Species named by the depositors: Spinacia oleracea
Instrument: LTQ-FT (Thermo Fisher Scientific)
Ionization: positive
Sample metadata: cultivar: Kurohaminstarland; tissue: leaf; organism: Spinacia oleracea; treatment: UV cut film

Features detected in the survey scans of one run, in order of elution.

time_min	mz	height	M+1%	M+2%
42.72	502.579	1.3e4	-	-
42.72	425.262	1.1e4	-	-
42.72	381.036	1.1e4	-	-
42.75	1062.569	1.1e4	79	37
42.78	151.433	2.2e4	-	-
42.78	691.061	1.8e4	-	-
42.78	614.281	1.6e4	-	-
42.78	1037.062	1.6e4	89	-
42.78	552.855	1.4e4	-	-
42.78	1360.869	1.4e4	78	-
42.78	789.781	1.4e4	-	-
42.78	502.594	1.3e4	-	-
42.78	227.149	1.2e4	16	-
42.78	460.713	1.1e4	-	-
42.78	921.405	1.1e4	-	-
42.78	394.901	1.0e4	-	-
42.78	1198.792	8.0e3	53	-
42.81	552.845	1.6e4	-	-
42.81	425.272	1.2e4	-	-
42.81	541.615	9.4e3	-	-
42.81	368.569	8.9e3	-	-
42.84	236.184	2.5e4	-	-
42.84	308.001	1.8e4	-	-
42.84	382.030	8.5e3	-	-
42.87	921.383	9.2e3	-	-
42.87	1105.648	8.9e3	-	-
42.89	309.998	1.7e4	-	-
42.89	460.701	8.1e3	-	-
43.01	762.493	2.3e4	44	11
43.07	236.184	2.1e4	-	-
43.07	552.847	1.5e4	-	-
43.07	789.773	1.3e4	-	-
43.07	480.309	1.2e4	33	-
43.07	502.588	1.1e4	-	-
43.07	460.707	1.0e4	-	-
43.07	425.268	9.8e3	-	-
43.07	1382.067	9.3e3	-	-
43.10	746.507	1.3e4	-	-
43.13	614.273	1.9e4	-	-
43.13	394.895	1.1e4	-	-
43.13	425.271	1.1e4	-	-
43.13	691.069	9.4e3	-	-
43.13	1105.667	9.3e3	-	-
43.13	614.286	9.2e3	-	-
43.16	520.329	2.1e4	32	-
43.16	1128.619	2.1e4	76	27
43.16	308.001	1.6e4	-	-
43.16	260.170	1.4e4	16	-
43.16	368.569	7.9e3	-	-
43.19	1039.677	1.4e4	67	-
43.21	614.261	1.6e4	-	-
43.21	309.998	1.5e4	-	-
43.21	502.580	9.9e3	-	-
43.21	460.696	9.1e3	-	-
43.24	350.117	2.3e4	-	-
43.27	308.001	1.8e4	-	-
43.30	691.025	1.3e4	-	-
43.30	614.248	1.3e4	-	-
43.30	789.740	9.7e3	-	-
43.39	810.889	1.1e4	-	-
43.45	691.043	1.7e4	-	-
43.45	552.837	1.4e4	-	-
43.45	789.763	1.2e4	-	-
43.45	394.888	1.2e4	-	-
43.45	1382.049	9.2e3	-	-
43.45	1105.653	8.4e3	-	-
43.45	368.562	8.1e3	-	-
43.54	614.241	1.6e4	-	-
43.54	691.020	1.4e4	-	-
43.54	789.733	1.2e4	-	-
43.57	715.512	1.9e4	-	-
43.57	394.878	8.3e3	-	-
43.60	552.818	1.4e4	-	-
43.60	541.616	1.0e4	-	-
43.63	614.251	1.5e4	-	-
43.63	691.033	1.4e4	-	-
43.63	552.828	1.2e4	-	-
43.63	789.748	1.1e4	-	-
43.63	502.571	8.1e3	-	-
43.72	394.889	8.7e3	-	-
43.75	691.045	1.5e4	-	-
43.75	614.264	1.3e4	-	-
43.75	552.835	1.2e4	-	-
43.78	502.563	9.3e3	-	-
43.78	460.683	9.1e3	-	-
43.78	1105.609	8.9e3	-	-
43.84	1105.638	8.0e3	-	-
43.87	691.018	1.5e4	-	-
43.87	425.246	1.0e4	-	-
43.90	394.872	1.1e4	-	-
43.93	517.338	1.3e4	-	-
43.93	552.842	1.0e4	-	-
43.96	614.256	1.5e4	-	-
43.96	691.038	1.4e4	-	-
43.96	534.365	1.1e4	-	-
43.96	460.698	8.9e3	-	-
43.96	502.580	8.9e3	-	-
43.96	921.372	8.8e3	-	-
43.96	1382.039	8.3e3	-	-
43.96	425.258	8.0e3	-	-
43.99	308.001	1.6e4	-	-
44.02	447.251	1.3e4	25	-
44.02	614.276	1.3e4	-	-
44.02	789.766	1.1e4	-	-
44.02	394.894	8.1e3	-	-
44.02	1105.668	8.0e3	-	-
44.06	691.053	1.4e4	-	-
44.06	502.587	8.3e3	-	-
44.09	811.920	2.7e4	-	-
44.15	236.184	2.5e4	-	-
44.15	614.237	1.4e4	-	-
44.15	394.870	9.3e3	-	-
44.18	691.015	1.3e4	-	-
44.24	350.117	2.2e4	-	-
44.24	541.617	1.1e4	-	-
44.27	541.282	2.8e4	-	-
44.27	236.184	2.0e4	-	-
44.27	394.875	9.0e3	-	-
44.27	502.565	8.7e3	-	-
44.27	1105.628	8.4e3	-	-
44.30	614.247	1.3e4	-	-
44.30	552.823	1.1e4	-	-
44.30	789.740	1.1e4	-	-
44.30	425.252	7.9e3	-	-
44.33	695.467	1.0e4	-	-
44.36	309.998	1.8e4	-	-
44.39	691.045	1.3e4	-	-
44.39	614.264	1.2e4	-	-
44.42	552.838	1.2e4	-	-
44.42	394.886	9.0e3	-	-
44.42	425.262	8.5e3	-	-
44.45	1141.662	1.1e4	-	-
44.45	502.570	9.1e3	-	-
44.48	236.184	2.5e4	9	-
44.48	394.879	1.0e4	-	-
44.54	921.357	9.7e3	-	-
44.60	552.812	1.1e4	-	-
44.63	691.015	1.5e4	-	-
44.63	921.342	8.8e3	-	-
44.63	394.870	8.6e3	-	-
44.63	502.560	8.4e3	-	-
44.63	425.244	8.3e3	-	-
44.67	691.024	1.4e4	-	-
44.67	691.004	8.3e3	-	-
44.70	737.497	2.0e4	-	-
44.70	308.001	1.8e4	-	-
44.70	541.616	8.8e3	-	-
44.76	236.184	2.1e4	-	-
44.76	691.033	1.4e4	-	-
44.76	394.884	9.0e3	-	-
44.76	425.260	7.9e3	-	-
44.79	502.564	8.3e3	-	-
44.82	394.890	9.6e3	-	-
44.82	551.855	9.3e3	-	-
44.85	394.880	1.0e4	-	-
44.85	425.255	9.6e3	-	-
44.85	502.575	9.5e3	-	-
44.85	1382.009	9.1e3	-	-
44.85	693.451	8.3e3	-	-
44.88	747.506	1.9e4	-	-
44.88	468.309	1.9e4	21	-
44.88	812.421	8.6e3	-	-
44.91	764.533	1.8e4	-	-
44.91	690.999	1.4e4	-	-
44.91	614.224	1.3e4	-	-
44.91	729.496	1.3e4	46	-
44.91	789.709	1.1e4	-	-
44.91	394.861	1.1e4	-	-
44.94	350.117	2.0e4	-	-
44.97	309.998	1.5e4	-	-
44.97	614.266	1.2e4	-	-
44.97	921.377	8.0e3	-	-
45.07	691.018	1.4e4	-	-
45.07	394.873	9.1e3	-	-
45.07	748.510	8.3e3	-	-
45.10	614.242	1.5e4	-	-
45.10	552.819	1.2e4	-	-
45.10	789.732	1.2e4	-	-
45.10	921.348	9.1e3	-	-
45.10	425.247	8.4e3	-	-
45.10	460.684	8.2e3	-	-
45.10	765.536	8.2e3	-	-
45.13	638.441	1.9e4	36	-
45.13	552.800	1.1e4	-	-
45.19	691.000	1.5e4	-	-
45.19	789.711	1.1e4	-	-
45.25	541.283	2.3e4	-	-
45.25	811.920	2.2e4	-	-
45.25	502.555	8.7e3	-	-
45.25	425.241	8.3e3	-	-
45.25	460.677	7.9e3	-	-
45.34	425.250	8.3e3	-	-
45.38	552.832	1.3e4	-	-
45.44	691.007	1.6e4	-	-
45.44	614.230	1.6e4	-	-
45.44	394.866	1.1e4	-	-
45.44	921.333	9.1e3	-	-
45.48	236.184	2.5e4	-	-
45.51	614.264	1.6e4	-	-
45.51	502.578	1.1e4	-	-
45.51	921.385	9.1e3	-	-
45.58	614.279	1.6e4	-	-
45.61	691.051	1.6e4	-	-
45.61	552.851	1.5e4	-	-
45.61	502.592	9.8e3	-	-
45.61	460.709	8.8e3	-	-
45.65	236.184	2.4e4	-	-
45.68	350.117	1.5e4	-	-
45.71	308.001	2.0e4	-	-
45.71	506.325	1.2e4	37	-
45.74	789.783	1.2e4	-	-
45.74	306.741	9.6e3	-	-
45.74	1105.666	9.3e3	-	-
45.77	975.548	1.5e4	61	-
45.77	1007.646	1.2e4	-	-
45.80	853.142	1.9e4	85	-
45.87	308.001	2.7e4	17	-
45.87	236.184	2.1e4	-	-
45.87	757.527	1.8e4	59	-
45.87	775.510	1.5e4	48	-
45.87	784.478	1.3e4	42	-
45.87	921.370	1.2e4	-	-
45.87	1382.019	1.1e4	-	-
45.87	394.881	1.1e4	-	-
45.87	425.253	1.0e4	-	-
45.90	613.468	2.3e4	47	12
45.90	1279.714	2.2e4	-	-
45.90	350.117	1.5e4	-	-
45.90	381.036	1.2e4	-	-
45.90	335.258	1.1e4	-	-
45.90	1287.707	1.0e4	-	-
45.90	760.643	9.4e3	-	-
45.90	376.033	8.6e3	-	-
45.93	496.341	1.1e4	-	-
45.96	595.474	1.7e4	44	-
45.96	204.498	1.4e4	-	-
45.96	306.741	1.4e4	38	-
45.96	788.619	1.1e4	54	-
45.96	387.767	9.1e3	-	-
45.96	382.030	8.4e3	-	-
45.99	956.625	2.7e4	-	-
45.99	691.030	1.9e4	-	-
45.99	614.252	1.7e4	-	-
45.99	759.640	1.7e4	-	-
45.99	789.749	1.5e4	-	-
45.99	552.829	1.4e4	-	-
45.99	1280.214	1.2e4	-	-
45.99	738.509	1.2e4	-	-
45.99	502.569	1.1e4	-	-
46.02	309.998	2.4e4	-	-
46.02	236.184	2.3e4	-	-
46.02	959.574	2.2e4	-	-
46.02	394.876	1.1e4	-	-
46.02	1105.628	1.0e4	-	-
46.02	460.691	9.5e3	-	-
46.05	814.634	1.6e4	-	-
46.05	1146.758	1.0e4	-	-
46.09	654.511	2.9e4	45	14
46.09	552.823	1.2e4	-	-
46.09	335.259	1.1e4	-	-
46.09	425.250	9.6e3	-	-
46.12	306.741	1.5e4	-	-
46.12	937.551	1.4e4	50	25
46.12	1314.623	8.1e3	-	-
46.12	968.635	8.0e3	-	-
46.15	583.416	2.8e4	44	-
46.15	960.578	1.1e4	-	-
46.15	1165.338	8.6e3	-	-
46.18	308.001	2.3e4	-	-
46.18	852.809	1.6e4	69	-
46.18	1021.661	1.0e4	70	-
46.18	378.030	8.3e3	-	-
46.18	596.477	8.2e3	-	-
46.18	389.112	8.1e3	-	-
46.18	1104.710	8.1e3	-	-
46.18	615.405	7.9e3	-	-
46.21	1120.734	2.5e4	-	-
46.21	394.892	1.0e4	-	-
46.24	614.271	2.3e4	-	-
46.24	691.052	2.1e4	-	-
46.24	552.844	1.9e4	-	-
46.24	789.770	1.8e4	-	-
46.24	502.591	1.4e4	-	-
46.24	460.707	1.4e4	-	-
46.24	425.269	1.2e4	-	-
46.24	836.619	1.2e4	-	-
46.24	1261.698	1.0e4	-	-
46.24	368.569	9.4e3	-	-
46.24	1165.673	9.0e3	-	-
46.24	311.995	8.1e3	-	-
46.27	350.117	1.3e4	-	-
46.34	1279.212	2.6e4	-	-
46.34	853.143	1.7e4	-	-
46.37	1134.750	1.2e4	-	-
46.40	309.998	2.0e4	-	-
46.43	691.039	1.9e4	-	-
46.43	614.261	1.9e4	-	-
46.43	789.756	1.5e4	-	-
46.43	394.887	1.2e4	-	-
46.43	425.265	1.1e4	-	-
46.43	460.703	1.1e4	-	-
46.46	552.836	1.7e4	-	-
46.46	394.882	1.4e4	-	-
46.46	502.576	1.3e4	-	-
46.46	1286.703	1.3e4	-	-
46.46	425.258	1.2e4	-	-
46.46	460.695	1.2e4	-	-
46.46	368.559	9.1e3	-	-
46.50	1278.710	1.9e4	-	-
46.50	308.001	1.7e4	-	-
46.50	691.061	1.3e4	-	-
46.50	552.856	9.8e3	-	-
46.53	691.022	1.5e4	-	-
46.56	614.250	1.5e4	-	-
46.56	921.365	9.2e3	-	-
46.56	425.255	9.1e3	-	-
46.60	541.282	1.7e4	-	-
46.66	552.825	1.1e4	-	-
46.70	551.353	1.2e4	-	-
46.76	603.433	1.4e4	-	-
46.76	601.411	8.0e3	39	-
46.86	552.817	9.7e3	-	-
46.86	394.873	9.6e3	-	-
46.89	614.271	1.6e4	-	-
46.89	552.845	1.3e4	-	-
46.93	236.184	2.0e4	-	-
46.93	599.411	1.0e4	-	-
46.96	541.282	1.8e4	-	-
46.96	552.827	1.1e4	-	-
47.06	617.421	2.0e4	-	-
47.09	308.001	2.0e4	-	-
47.09	691.074	1.5e4	-	-
47.09	552.860	1.4e4	-	-
47.09	425.280	1.0e4	-	-
47.09	460.720	9.9e3	-	-
47.15	635.432	1.7e4	49	-
47.15	552.843	1.2e4	-	-
47.15	896.774	1.1e4	61	-
47.15	789.767	9.9e3	-	-
47.15	921.390	8.8e3	-	-
47.19	614.265	1.9e4	-	-
47.19	469.355	1.3e4	-	-
47.19	425.259	1.2e4	-	-
47.19	1382.046	9.5e3	-	-
47.19	447.251	9.1e3	-	-
47.19	368.558	8.8e3	-	-
47.22	691.049	1.4e4	-	-
47.22	394.890	9.0e3	-	-
47.22	695.467	8.3e3	50	-
47.22	425.266	7.9e3	-	-
47.25	583.416	1.0e4	43	-
47.28	309.998	2.0e4	22	-
47.28	551.353	1.3e4	-	-
47.28	599.411	8.4e3	-	-
47.31	541.282	1.9e4	-	-
47.34	614.256	1.1e4	-	-
47.34	934.650	8.5e3	-	-
47.41	614.247	1.2e4	-	-
47.41	691.030	1.2e4	-	-
47.44	236.184	1.9e4	-	-
47.44	350.117	1.8e4	-	-
47.44	1071.904	1.4e4	34	-
47.44	394.901	8.7e3	-	-
47.47	811.920	2.2e4	-	-
47.57	1072.240	1.2e4	-	-
47.57	1072.574	1.0e4	-	-
47.57	789.762	1.0e4	-	-
47.57	1071.570	8.2e3	-	-
47.64	541.283	1.8e4	-	-
47.67	691.052	1.4e4	-	-
47.77	789.772	1.1e4	-	-
47.77	394.894	9.4e3	-	-
47.77	353.269	9.0e3	-	-
47.77	502.589	8.4e3	-	-
47.84	614.279	1.5e4	-	-
47.84	460.711	8.7e3	-	-
47.87	308.001	2.0e4	-	-
47.87	552.857	1.2e4	-	-
47.87	394.898	1.1e4	-	-
47.87	502.594	9.6e3	-	-
47.87	425.276	9.1e3	-	-
47.90	691.065	1.5e4	-	-
47.90	614.287	1.2e4	-	-
47.93	236.184	2.1e4	-	-
47.96	1105.674	1.2e4	-	-
47.96	1382.081	9.2e3	-	-
47.99	552.849	1.1e4	-	-
47.99	921.408	9.6e3	-	-
47.99	460.715	8.8e3	-	-
48.02	785.463	2.0e4	-	-
48.02	552.822	9.5e3	-	-
48.06	1185.172	1.4e4	-	-
48.09	770.492	9.8e3	30	-
48.12	691.043	2.1e4	-	-
48.12	614.262	2.1e4	-	-
48.12	552.837	1.9e4	-	-
48.12	1183.668	1.9e4	-	-
48.12	394.887	1.6e4	-	-
48.12	789.760	1.5e4	-	-
48.12	460.700	1.4e4	-	-
